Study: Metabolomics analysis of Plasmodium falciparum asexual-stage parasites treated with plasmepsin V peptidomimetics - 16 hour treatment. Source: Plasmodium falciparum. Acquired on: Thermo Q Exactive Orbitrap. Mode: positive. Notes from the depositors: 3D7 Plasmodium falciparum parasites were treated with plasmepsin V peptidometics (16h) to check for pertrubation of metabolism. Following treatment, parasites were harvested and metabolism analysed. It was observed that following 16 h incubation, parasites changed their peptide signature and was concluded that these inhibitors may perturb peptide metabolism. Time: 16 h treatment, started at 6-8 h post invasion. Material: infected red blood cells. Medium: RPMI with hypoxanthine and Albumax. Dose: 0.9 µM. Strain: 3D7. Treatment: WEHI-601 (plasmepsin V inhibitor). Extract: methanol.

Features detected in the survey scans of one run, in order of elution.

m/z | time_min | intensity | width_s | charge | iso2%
118.065 | 8.26 | 1.0e5 | 12 | - | -
1220.720 | 8.26 | 9.4e4 | 9 | - | -
130.065 | 8.26 | 6.7e4 | 8 | - | -
748.328 | 8.26 | 5.6e4 | 4 | - | -
698.543 | 8.26 | 4.6e4 | 17 | - | -
299.712 | 8.26 | 4.1e4 | 15 | - | -
1095.246 | 8.26 | 4.0e4 | 9 | - | -
466.843 | 8.27 | 5.9e4 | 6 | - | -
352.754 | 8.27 | 5.8e4 | 16 | - | -
873.800 | 8.29 | 1.4e5 | 78 | - | -
822.792 | 8.29 | 1.1e5 | 87 | - | -
340.225 | 8.29 | 7.7e4 | 20 | - | -
393.864 | 8.29 | 6.4e4 | 8 | - | -
780.802 | 8.29 | 4.8e4 | 5 | - | -
230.247 | 8.29 | 4.6e4 | 36 | - | -
247.102 | 8.29 | 3.9e4 | 12 | - | -
300.203 | 8.30 | 7.2e4 | 15 | - | -
717.830 | 8.30 | 6.6e4 | 4 | - | -
1242.699 | 8.30 | 5.8e4 | 13 | - | -
539.846 | 8.30 | 4.5e4 | 9 | - | -
372.249 | 8.30 | 4.0e4 | 6 | - | -
173.128 | 8.30 | 3.8e4 | 10 | - | -
552.810 | 8.32 | 1.4e5 | 105 | - | -
343.306 | 8.32 | 8.3e4 | 29 | - | -
1178.729 | 8.32 | 7.5e4 | 18 | - | -
530.829 | 8.32 | 7.1e4 | 17 | - | -
131.118 | 8.32 | 4.3e4 | 9 | - | -
277.731 | 8.32 | 3.6e4 | 12 | - | -
365.127 | 8.34 | 7.4e4 | 16 | - | -
412.795 | 8.34 | 5.6e4 | 13 | - | -
280.162 | 8.34 | 4.3e4 | 11 | - | -
800.810 | 8.35 | 3.0e5 | 125 | - | -
230.139 | 8.35 | 3.9e4 | 5 | - | -
926.785 | 8.37 | 1.6e5 | 39 | - | -
1063.749 | 8.37 | 8.6e4 | 4 | - | -
276.180 | 8.37 | 7.6e4 | 13 | - | -
340.302 | 8.37 | 7.0e4 | 11 | - | -
130.958 | 8.37 | 6.5e4 | 10 | - | -
340.326 | 8.37 | 5.8e4 | 6 | - | -
284.222 | 8.37 | 5.0e4 | 9 | - | -
581.837 | 8.37 | 4.3e4 | 9 | - | -
314.280 | 8.37 | 4.1e4 | 37 | - | -
150.026 | 8.37 | 3.6e4 | 26 | - | -
874.302 | 8.37 | 3.3e4 | 5 | - | -
180.065 | 8.38 | 1.1e5 | 15 | - | -
864.783 | 8.38 | 7.0e4 | 11 | - | -
614.808 | 8.38 | 5.8e4 | 6 | - | -
239.089 | 8.38 | 5.6e4 | 4 | - | -
340.191 | 8.38 | 5.0e4 | 13 | - | -
381.904 | 8.38 | 3.9e4 | 6 | - | -
340.341 | 8.38 | 3.4e4 | 11 | - | -
183.077 | 8.38 | 3.3e4 | 10 | - | -
1262.708 | 8.40 | 4.0e4 | 11 | - | -
508.846 | 8.41 | 1.1e5 | 100 | - | -
168.123 | 8.41 | 3.8e4 | 11 | - | -
319.903 | 8.41 | 3.8e4 | 21 | - | -
257.150 | 8.41 | 3.7e4 | 15 | - | -
128.962 | 8.43 | 4.7e4 | 8 | - | -
915.793 | 8.45 | 1.0e5 | 42 | - | -
506.873 | 8.45 | 6.5e4 | 30 | - | -
990.755 | 8.46 | 8.7e4 | 22 | - | -
305.124 | 8.46 | 4.9e4 | 13 | - | -
1231.709 | 8.46 | 4.3e4 | 10 | - | -
958.283 | 8.46 | 3.9e4 | 7 | - | -
442.901 | 8.48 | 1.9e5 | 95 | - | -
236.073 | 8.48 | 6.1e4 | 4 | - | -
132.965 | 8.48 | 6.0e4 | 8 | - | -
1032.750 | 8.48 | 5.6e4 | 6 | - | -
885.293 | 8.48 | 4.6e4 | 10 | - | -
875.773 | 8.48 | 3.4e4 | 11 | - | -
269.194 | 8.48 | 3.3e4 | 27 | - | -
559.855 | 8.49 | 6.0e4 | 22 | - | -
128.938 | 8.49 | 4.0e4 | 29 | - | -
537.874 | 8.51 | 9.8e4 | 22 | - | -
327.008 | 8.51 | 5.5e4 | 12 | - | -
748.330 | 8.51 | 4.4e4 | 9 | - | -
342.265 | 8.51 | 4.3e4 | 10 | - | -
177.055 | 8.51 | 4.0e4 | 8 | - | -
526.372 | 8.51 | 3.9e4 | 14 | - | -
838.680 | 8.51 | 3.2e4 | 13 | - | -
242.100 | 8.53 | 2.3e5 | 16 | 1 | -
302.117 | 8.53 | 6.4e4 | 10 | - | -
170.081 | 8.53 | 5.9e4 | 14 | - | -
199.169 | 8.53 | 5.5e4 | 21 | - | -
749.799 | 8.53 | 3.2e4 | 10 | - | -
393.863 | 8.54 | 6.6e4 | 12 | - | -
398.884 | 8.54 | 5.8e4 | 13 | - | -
706.337 | 8.54 | 5.2e4 | 6 | - | -
497.856 | 8.54 | 4.9e4 | 6 | - | -
927.284 | 8.54 | 4.6e4 | 15 | 2 | -
801.811 | 8.56 | 5.2e4 | 11 | - | -
227.151 | 8.56 | 5.2e4 | 9 | - | -
128.943 | 8.56 | 4.8e4 | 26 | - | -
160.133 | 8.56 | 4.2e4 | 15 | - | -
969.775 | 8.56 | 4.1e4 | 9 | - | -
665.816 | 8.56 | 4.1e4 | 26 | - | -
129.102 | 8.56 | 3.9e4 | 9 | - | -
217.180 | 8.56 | 3.7e4 | 14 | - | -
299.712 | 8.56 | 3.5e4 | 12 | - | -
326.280 | 8.56 | 3.4e4 | 10 | - | -
221.121 | 8.57 | 8.6e4 | 12 | - | -
185.042 | 8.57 | 4.5e4 | 8 | - | -
348.773 | 8.57 | 4.1e4 | 7 | - | -
1095.248 | 8.57 | 3.6e4 | 10 | 2 | -
1022.257 | 8.57 | 3.5e4 | 9 | - | -
268.104 | 8.59 | 2.6e5 | 17 | - | -
999.776 | 8.59 | 1.2e5 | 20 | - | -
937.774 | 8.59 | 1.0e5 | 16 | - | -
780.800 | 8.59 | 5.8e4 | 12 | - | -
317.172 | 8.59 | 5.3e4 | 9 | - | -
495.882 | 8.59 | 5.0e4 | 27 | - | -
239.127 | 8.59 | 4.3e4 | 8 | - | -
272.233 | 8.59 | 3.7e4 | 14 | - | -
664.348 | 8.59 | 3.6e4 | 10 | - | -
245.095 | 8.59 | 3.6e4 | 9 | - | -
118.122 | 8.59 | 3.5e4 | 7 | - | -
304.248 | 8.59 | 3.5e4 | 27 | - | -
124.097 | 8.59 | 3.4e4 | 4 | - | -
832.311 | 8.61 | 4.7e4 | 27 | - | -
205.086 | 8.61 | 3.5e4 | 10 | - | -
302.149 | 8.62 | 8.4e4 | 24 | - | -
329.005 | 8.62 | 5.7e4 | 12 | - | -
227.138 | 8.62 | 5.3e4 | 9 | - | -
340.315 | 8.62 | 5.0e4 | 7 | - | -
453.429 | 8.62 | 4.6e4 | 6 | - | -
302.565 | 8.62 | 3.7e4 | 23 | - | -
177.091 | 8.64 | 4.8e4 | 13 | - | -
215.139 | 8.64 | 4.7e4 | 10 | - | -
717.330 | 8.64 | 4.3e4 | 5 | - | -
786.597 | 8.64 | 3.8e4 | 6 | - | -
669.436 | 8.65 | 5.3e4 | 14 | - | -
928.757 | 8.65 | 5.2e4 | 9 | - | -
128.963 | 8.65 | 4.9e4 | 22 | - | -
162.076 | 8.65 | 4.0e4 | 7 | - | -
612.836 | 8.68 | 6.6e4 | 16 | - | -
895.784 | 8.70 | 9.3e4 | 10 | - | -
782.772 | 8.70 | 3.9e4 | 28 | - | -
622.356 | 8.70 | 3.7e4 | 11 | 2 | -
1063.745 | 8.72 | 7.7e4 | 5 | - | -
864.783 | 8.72 | 6.2e4 | 16 | - | -
623.827 | 8.72 | 3.7e4 | 8 | - | -
959.754 | 8.72 | 3.5e4 | 10 | - | -
517.865 | 8.73 | 6.0e4 | 9 | - | -
453.409 | 8.73 | 5.5e4 | 11 | - | -
1125.745 | 8.73 | 5.0e4 | 28 | - | -
842.800 | 8.75 | 1.8e5 | 128 | 1 | -
592.798 | 8.75 | 4.4e4 | 9 | - | -
166.975 | 8.76 | 6.9e4 | 33 | - | -
212.086 | 8.76 | 6.6e4 | 6 | - | -
927.285 | 8.76 | 5.6e4 | 6 | - | -
832.311 | 8.76 | 4.1e4 | 9 | - | -
749.799 | 8.76 | 3.8e4 | 11 | - | -
148.039 | 8.76 | 3.7e4 | 10 | - | -
759.820 | 8.76 | 3.6e4 | 13 | - | -
723.473 | 8.76 | 3.5e4 | 16 | - | -
1200.715 | 8.78 | 5.4e4 | 8 | - | -
340.191 | 8.78 | 4.7e4 | 5 | - | -
340.339 | 8.78 | 4.4e4 | 8 | - | -
1094.747 | 8.80 | 1.0e5 | 92 | - | -
151.061 | 8.80 | 9.4e4 | 13 | - | -
343.160 | 8.80 | 5.4e4 | 12 | - | -
124.087 | 8.80 | 4.4e4 | 9 | - | -
159.149 | 8.80 | 4.3e4 | 17 | - | -
275.913 | 8.80 | 3.8e4 | 17 | - | -
227.152 | 8.81 | 4.4e4 | 18 | - | -
1189.721 | 8.83 | 6.8e4 | 21 | - | -
1074.737 | 8.83 | 6.4e4 | 9 | - | -
748.329 | 8.83 | 5.0e4 | 18 | - | -
790.318 | 8.83 | 4.9e4 | 5 | - | -
340.203 | 8.84 | 5.5e4 | 6 | - | -
266.150 | 8.84 | 4.9e4 | 12 | - | -
788.609 | 8.84 | 4.4e4 | 16 | - | -
387.248 | 8.84 | 4.1e4 | 6 | - | -
1012.739 | 8.84 | 3.8e4 | 10 | - | -
1116.731 | 8.86 | 4.8e4 | 10 | - | -
132.102 | 8.86 | 3.6e4 | 11 | - | -
938.276 | 8.86 | 3.4e4 | 5 | - | -
780.800 | 8.88 | 6.4e4 | 28 | - | -
801.312 | 8.88 | 5.0e4 | 6 | - | -
844.773 | 8.88 | 4.4e4 | 6 | - | -
128.936 | 8.88 | 4.3e4 | 5 | - | -
874.303 | 8.88 | 3.7e4 | 7 | - | -
212.128 | 8.88 | 3.7e4 | 3 | - | -
361.139 | 8.89 | 1.9e5 | 16 | 1 | -
122.081 | 8.89 | 1.8e5 | 153 | - | -
256.059 | 8.89 | 1.1e5 | 54 | - | -
1021.755 | 8.89 | 8.7e4 | 28 | - | -
340.181 | 8.89 | 7.1e4 | 5 | - | -
383.120 | 8.89 | 6.3e4 | 12 | - | -
190.107 | 8.89 | 6.1e4 | 14 | - | -
132.065 | 8.89 | 5.5e4 | 14 | - | -
497.337 | 8.89 | 4.9e4 | 10 | - | -
633.849 | 8.89 | 4.7e4 | 11 | - | -
1167.737 | 8.89 | 4.3e4 | 12 | - | -
159.117 | 8.89 | 3.5e4 | 8 | - | -
294.206 | 8.89 | 3.3e4 | 19 | - | -
1011.767 | 8.91 | 4.4e4 | 7 | - | -
948.765 | 8.92 | 6.1e4 | 13 | - | -
539.847 | 8.92 | 5.0e4 | 8 | - | -
837.678 | 8.92 | 4.5e4 | 13 | - | -
